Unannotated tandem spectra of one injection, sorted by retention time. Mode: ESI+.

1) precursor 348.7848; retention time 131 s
103.042|84
139.116|95
166.873|75
185.841|74
205.879|178
206.973|74
212.850|1000
213.087|84
221.773|95
237.286|86
241.297|75
246.950|116
248.238|95
255.920|79
291.080|95
298.224|75
310.120|132

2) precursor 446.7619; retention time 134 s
174.895|152
212.851|1000
214.850|274

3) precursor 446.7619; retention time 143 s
109.045|70
132.096|101
156.885|47
174.895|109
212.851|1000
214.844|269

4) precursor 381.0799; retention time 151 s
100.045|273
100.063|192
110.083|109
112.112|1000
113.070|81
128.000|72
129.134|203
136.073|170
162.904|309
174.947|71
202.903|184
207.116|237
226.114|225
247.013|80
256.917|141
258.930|124
266.969|80
279.152|769
308.684|71
318.261|88
318.347|105
320.922|124
335.132|381
340.843|119
344.820|414
349.165|88
359.931|214
373.858|72

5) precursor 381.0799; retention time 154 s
110.064|469
110.098|91
112.116|390
125.064|293
129.137|264
136.068|526
136.933|1000
137.073|69
138.888|247
163.979|92
166.947|140
182.160|75
186.124|80
186.902|208
188.063|95
202.901|99
203.853|116
204.190|91
211.086|66
220.918|249
246.248|74
284.884|101
289.837|371
312.194|66
337.109|59
348.075|370
348.225|66
349.240|66

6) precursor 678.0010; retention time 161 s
114.102|411
120.082|582
129.138|351
136.061|699
174.018|722
212.852|1000
214.958|352
216.908|840
232.960|594
251.093|489
270.029|250
312.057|497
330.064|689
330.783|493
330.931|260
332.931|312
337.948|449
368.010|404
368.727|439
369.013|374
392.893|239
410.904|765
446.861|304
482.796|264
511.327|415
539.290|270
582.330|336
637.549|321

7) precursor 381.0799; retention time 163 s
109.043|75
112.111|612
120.077|190
127.109|193
129.139|67
136.852|56
140.078|193
158.009|61
168.000|102
170.076|156
171.075|150
182.891|556
182.999|56
183.136|86
186.911|126
187.093|105
200.915|127
202.907|1000
203.907|165
206.963|105
220.919|848
226.801|84
229.902|59
234.835|71
247.932|134
282.872|101
324.839|99
353.357|61

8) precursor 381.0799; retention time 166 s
112.087|214
112.113|1000
114.104|635
114.138|131
117.012|791
120.083|191
121.084|168
136.059|362
151.056|171
155.035|254
178.951|471
184.893|563
194.955|107
198.209|118
201.915|122
202.902|320
214.178|96
214.868|208
220.922|993
228.925|305
232.869|164
258.865|122
282.716|195
282.878|115
292.003|257
294.795|359
304.850|423
304.895|106

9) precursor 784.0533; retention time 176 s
160.079|354
178.084|617
204.065|468
216.911|186
221.090|296
250.087|422
302.042|177
312.057|363
312.933|693
313.153|179
330.051|657
330.939|985
332.941|239
340.001|1000
341.310|143
350.000|825
352.006|291
358.008|205
368.025|138
437.962|200
438.972|367
447.987|359
448.996|143
465.976|156
490.716|183
536.253|269
633.961|309
723.044|312

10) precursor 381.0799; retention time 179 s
108.044|71
110.069|88
112.119|99
113.116|174
136.067|338
182.975|122
202.905|904
214.856|131
214.902|44
214.976|55
220.918|1000
221.028|63
232.863|229
258.862|258
258.907|53
313.049|268
332.767|125
368.004|47

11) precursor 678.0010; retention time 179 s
112.088|249
134.982|394
136.066|691
177.002|261
181.083|298
185.097|165
214.960|201
216.902|718
243.140|200
250.096|402
257.119|343
270.045|271
282.907|271
292.127|183
312.049|141
312.926|602
313.050|149
325.668|205
330.060|500
330.937|1000
336.933|255
350.003|662
410.900|429
411.907|196
415.973|240
447.982|299
466.006|336
561.693|139

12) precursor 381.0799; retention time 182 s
110.072|152
112.113|177
120.075|89
120.951|172
129.132|104
130.170|46
136.055|61
146.092|66
150.065|46
202.902|66
214.856|199
220.918|1000
226.849|41
232.888|94
233.099|197
234.013|68
244.914|89
258.869|50
264.856|146
300.876|76

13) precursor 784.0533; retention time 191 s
100.049|305
102.054|487
178.091|464
204.067|548
222.073|404
223.072|412
250.082|330
251.095|346
302.049|275
312.047|388
312.932|1000
320.055|383
330.048|330
330.949|308
339.995|867
341.002|323
350.003|730
352.002|513
368.014|611
437.981|899
438.081|251
447.974|503
465.977|545
466.997|445
479.987|265
497.606|285
613.981|415
734.947|301

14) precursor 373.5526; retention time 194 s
108.043|379
119.037|125
123.055|41
124.061|46
125.068|41
130.062|66
136.061|1000
137.067|41
178.948|45
302.044|55
320.053|58

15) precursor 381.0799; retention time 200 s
108.045|644
112.122|137
118.960|324
121.034|290
123.051|344
132.082|168
136.076|144
136.931|250
140.948|165
149.001|90
162.889|108
168.898|367
174.050|201
200.915|110
202.908|522
205.083|143
215.865|163
220.926|1000
229.930|176
232.879|127
242.887|78
262.891|362
276.959|176
282.908|109
283.213|163
292.887|333
365.202|131
365.241|125

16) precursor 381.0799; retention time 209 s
108.051|121
112.109|396
120.081|209
122.022|248
122.057|148
136.063|681
138.110|198
160.094|335
200.910|178
202.068|236
202.900|1000
212.109|138
215.868|338
220.921|559
221.132|167
230.842|158
231.866|158
232.869|619
236.851|708
244.872|340
244.912|226
254.046|247
254.088|119
254.834|113
258.871|426
268.933|304
300.867|138
340.253|160

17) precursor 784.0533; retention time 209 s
139.047|363
150.050|417
151.059|419
169.089|302
174.001|317
176.014|278
176.050|434
178.084|240
204.073|297
216.906|166
222.161|281
238.081|158
270.019|163
302.037|384
312.038|423
312.915|417
320.045|251
330.934|301
338.937|214
350.004|1000
358.007|285
437.979|324
465.995|369
467.985|324
468.027|150
487.993|256
670.024|143
671.863|429

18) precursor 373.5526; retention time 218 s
108.045|265
119.037|129
130.061|40
132.056|46
136.061|1000
178.071|49

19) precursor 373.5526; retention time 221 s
108.043|442
119.035|102
136.062|1000
137.066|52
176.069|56
204.064|45

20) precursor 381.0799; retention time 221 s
108.052|261
108.077|100
112.109|95
122.940|202
123.057|114
129.104|74
143.116|222
150.958|41
157.009|172
189.007|46
189.086|71
198.843|56
202.897|247
202.943|67
220.918|1000
226.906|129
232.875|191
233.274|41
244.858|45
249.878|97
256.823|107
268.950|307
269.929|273
304.835|60
318.836|53
320.824|85

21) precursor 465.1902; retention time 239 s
136.059|225
139.048|172
149.912|194
149.981|239
162.061|141
196.144|226
232.876|199
253.100|270
254.069|375
256.085|156
276.096|200
280.097|515
281.100|991
282.118|222
283.117|891
291.834|156
297.099|288
307.842|305
309.138|221
310.140|727
316.768|194
330.094|138
359.140|188
365.757|227
375.111|1000
390.122|467
406.111|198
406.833|155

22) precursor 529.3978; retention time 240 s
100.076|525
100.109|127
105.066|420
112.116|365
130.089|431
133.095|230
135.119|274
136.056|263
142.077|257
159.118|405
205.069|169
205.178|107
213.162|257
244.157|271
300.154|351
311.830|436
358.280|1000
360.283|109
366.148|165
376.269|153
377.285|460
388.824|219
413.310|546
415.341|94
429.357|112
487.352|594
488.368|325
491.074|88

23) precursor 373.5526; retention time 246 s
108.044|261
109.047|45
120.046|46
125.067|70
130.064|99
132.044|42
136.061|1000
136.931|101
137.064|113
176.070|49
216.859|47
302.041|43

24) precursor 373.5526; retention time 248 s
108.044|490
122.062|56
123.053|72
136.062|1000
137.063|135

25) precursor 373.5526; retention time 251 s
108.043|306
119.035|111
136.061|1000
137.067|97
150.054|44

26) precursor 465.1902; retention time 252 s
102.056|192
136.049|248
137.106|81
161.895|428
196.052|118
212.081|143
212.161|142
232.866|240
269.119|120
281.107|117
282.108|323
282.880|103
283.120|162
291.828|142
295.113|85
297.097|235
298.980|158
309.120|300
310.133|198
310.188|76
314.151|137
324.145|173
346.859|93
354.069|230
366.758|1000
375.095|126
378.107|207
390.116|119

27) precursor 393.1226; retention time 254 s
108.042|130
110.056|149
123.052|144
124.077|188
136.055|1000
163.071|184
181.076|162
195.074|186
209.057|173
210.109|136
214.854|229
237.081|173
239.101|135
241.070|139
254.099|188
256.049|138
269.835|157
278.869|174
280.088|233
281.109|132
282.107|159
285.041|321
301.046|418
302.047|342
310.136|135
311.047|179
312.056|208
329.063|292

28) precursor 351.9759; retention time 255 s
112.077|73
117.029|197
134.900|42
136.056|99
151.039|90
152.897|172
153.044|92
178.941|84
202.908|78
205.095|127
214.862|676
220.910|100
228.923|45
231.871|93
232.866|1000
234.845|111

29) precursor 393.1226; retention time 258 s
108.042|209
123.079|325
133.022|212
136.051|1000
140.952|200
143.052|244
150.054|260
152.904|267
164.078|712
197.089|224
215.861|275
232.044|246
238.980|220
254.094|243
256.088|301
261.014|320
264.085|263
272.118|276
281.095|468
283.107|209
285.042|469
293.107|207
297.018|247
297.094|280
302.043|650
311.138|197
317.073|310
329.065|219

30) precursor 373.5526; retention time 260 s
108.044|469
109.046|65
123.056|42
124.036|40
130.066|44
136.061|1000
137.062|104
160.071|40
186.069|41
204.063|43

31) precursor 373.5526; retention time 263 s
108.044|435
119.034|161
136.063|1000
137.066|78

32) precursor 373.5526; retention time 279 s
108.044|185
119.033|107
136.061|1000
137.062|100
176.998|55
204.065|47
280.881|63

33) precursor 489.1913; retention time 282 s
121.101|374
129.097|257
136.059|1000
137.055|662
169.098|254
181.052|382
205.101|314
247.872|185
272.966|180
279.092|293
280.896|156
310.180|242
312.782|195
313.058|114
319.959|234
324.847|163
332.095|156
332.137|81
338.822|324
353.124|88
353.332|93
376.821|283
396.714|89
411.773|208
412.778|401
414.790|78
437.184|92
447.686|142

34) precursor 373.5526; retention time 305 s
108.044|372
109.049|108
119.034|105
136.062|1000
137.063|101
157.073|41
159.065|44
280.890|44
302.045|46

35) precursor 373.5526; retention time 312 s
108.044|400
119.033|47
120.028|61
124.035|83
130.066|141
136.061|1000
136.933|57
137.068|110
148.039|46
176.993|51
204.061|46
206.815|66
280.882|81
284.033|60

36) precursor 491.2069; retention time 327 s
100.099|1000
101.105|158
162.067|93
254.087|65
255.088|138
269.098|91
280.095|52
281.102|458
282.108|226
283.116|285
284.125|96
295.118|79
296.126|86
297.099|449
298.104|97
299.116|93
309.133|80
310.141|652
311.148|322
312.151|68
324.152|75
327.143|109
349.097|65
374.093|91
375.108|197
473.197|720
474.198|200
475.195|59

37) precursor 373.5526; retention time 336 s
103.037|50
108.045|235
109.043|132
117.054|47
119.033|53
120.081|50
130.069|64
136.061|1000
137.062|137
148.037|86
150.055|53
284.026|40
291.049|44
320.050|64

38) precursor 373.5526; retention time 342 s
108.045|358
119.035|152
125.067|43
134.059|50
136.060|1000
204.068|114
286.783|60

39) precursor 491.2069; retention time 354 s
100.101|1000
135.089|158
162.854|120
174.069|147
182.091|119
210.068|217
222.072|137
227.091|131
240.055|220
254.084|149
262.965|114
271.116|81
281.093|268
297.090|132
304.797|242
307.052|134
310.133|526
310.365|124
320.052|153
331.094|204
331.141|81
335.095|91
342.156|115
376.102|291
416.753|181
468.800|97
473.194|166
475.194|175

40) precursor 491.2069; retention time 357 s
100.098|1000
110.070|212
136.062|370
156.082|145
159.085|180
163.045|236
186.061|168
191.088|129
211.040|135
212.081|198
233.076|226
253.118|155
263.082|117
266.077|123
269.127|138
281.106|577
283.102|133
309.136|227
310.139|225
312.099|248
347.077|241
353.769|187
375.115|213
377.115|376
380.184|113
392.024|199
402.825|242
473.191|426

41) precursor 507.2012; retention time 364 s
100.098|118
120.042|88
152.055|97
168.100|89
171.081|91
182.092|94
220.919|171
223.089|121
232.867|93
248.971|97
253.077|165
270.136|95
281.112|108
282.109|214
283.077|97
283.123|135
295.113|94
297.120|106
309.118|117
310.145|1000
311.141|113
327.160|179
328.148|413
332.097|242
375.099|354
402.113|101
404.125|174
420.125|213

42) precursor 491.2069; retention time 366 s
100.099|1000
101.105|133
129.104|131
140.961|116
182.092|115
203.085|102
225.109|157
253.078|178
256.119|88
265.075|91
266.076|77
267.118|155
269.058|94
281.122|254
283.112|160
284.132|132
290.111|125
297.096|198
309.134|330
326.131|97
327.154|166
330.078|77
359.221|91
377.119|94
473.183|270
474.196|122
475.209|169
491.203|91

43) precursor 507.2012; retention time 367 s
100.092|568
136.055|817
198.099|220
250.870|203
256.089|372
262.084|178
270.113|329
271.089|325
281.096|631
284.127|232
309.140|185
310.147|247
311.147|250
313.107|218
315.083|454
325.123|305
327.141|328
328.146|1000
329.158|384
342.149|149
343.116|238
355.161|154
375.101|301
400.822|186
402.118|686
403.127|208
420.135|609
459.186|171

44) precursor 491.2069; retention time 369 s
100.098|1000
101.096|387
126.050|203
159.089|171
163.066|254
168.057|189
198.088|137
226.087|440
239.054|292
255.089|143
269.057|164
281.105|856
282.095|142
282.146|124
283.121|439
293.136|150
295.110|274
299.846|156
309.134|374
310.142|217
310.853|125
311.132|479
324.137|178
338.141|117
354.807|103
357.094|223
473.193|451
474.194|252

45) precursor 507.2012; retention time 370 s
100.089|279
130.025|478
136.052|788
204.044|304
255.097|495
283.114|762
283.814|300
298.115|255
309.131|348
310.134|609
311.148|400
312.091|344
313.100|334
326.134|232
327.150|345
328.153|1000
329.065|324
329.146|865
335.025|245
352.814|230
357.086|250
375.106|394
382.795|222
392.117|256
400.804|216
402.115|742
409.136|272
420.133|760

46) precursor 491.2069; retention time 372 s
100.099|1000
101.103|387
130.061|164
161.055|88
184.084|153
190.086|88
209.075|157
220.044|407
225.082|119
225.120|166
235.074|85
249.872|76
256.096|140
266.084|135
281.101|643
282.107|304
283.108|83
292.877|83
299.116|96
310.141|71
311.806|161
312.805|140
327.128|78
358.719|199
407.167|79
471.969|76
473.189|106
474.186|224

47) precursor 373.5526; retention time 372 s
108.043|177
109.049|59
115.054|42
115.950|47
117.058|71
119.036|99
134.058|73
136.060|1000
137.061|108
220.913|43
284.034|56
287.850|51

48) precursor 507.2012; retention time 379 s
100.094|554
129.099|72
136.062|1000
155.048|145
228.933|92
265.078|233
283.133|82
300.853|182
300.891|86
310.142|319
311.034|45
311.840|80
325.153|40
327.137|70
334.113|89
334.205|41
343.151|266
345.782|101
347.243|141
350.789|258
355.737|301
358.820|128
403.118|41
420.118|111
421.134|46

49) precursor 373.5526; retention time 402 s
108.047|193
119.037|87
122.057|102
136.063|1000
137.065|62
178.091|44
204.066|85
220.921|83
284.034|87

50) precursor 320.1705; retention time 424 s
110.060|458
112.082|43
114.056|144
117.073|117
133.013|180
136.057|298
139.889|55
159.113|198
161.056|108
171.072|300
171.122|43
175.915|291
180.096|71
190.966|228
198.885|99
202.905|1000
202.965|43
232.863|78
256.835|44
258.840|104
260.856|185
274.829|233
274.862|114
276.828|234
287.895|44

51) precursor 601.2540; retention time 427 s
113.064|1000
121.077|880
121.118|282
130.063|227
130.095|247
154.086|882
169.133|308
185.106|120
192.141|326
210.157|417
222.065|142
277.132|288
288.872|125
304.169|542
311.152|367
332.741|150
357.086|463
375.368|124
391.143|216
423.217|184
431.179|448
452.803|149
462.713|353
462.762|166
489.173|682
490.193|750
523.703|283
583.231|851

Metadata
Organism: Homo sapiens
Instrument: 6530 QTOF
Run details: time: 4 hours; material: liver microsomes
Title: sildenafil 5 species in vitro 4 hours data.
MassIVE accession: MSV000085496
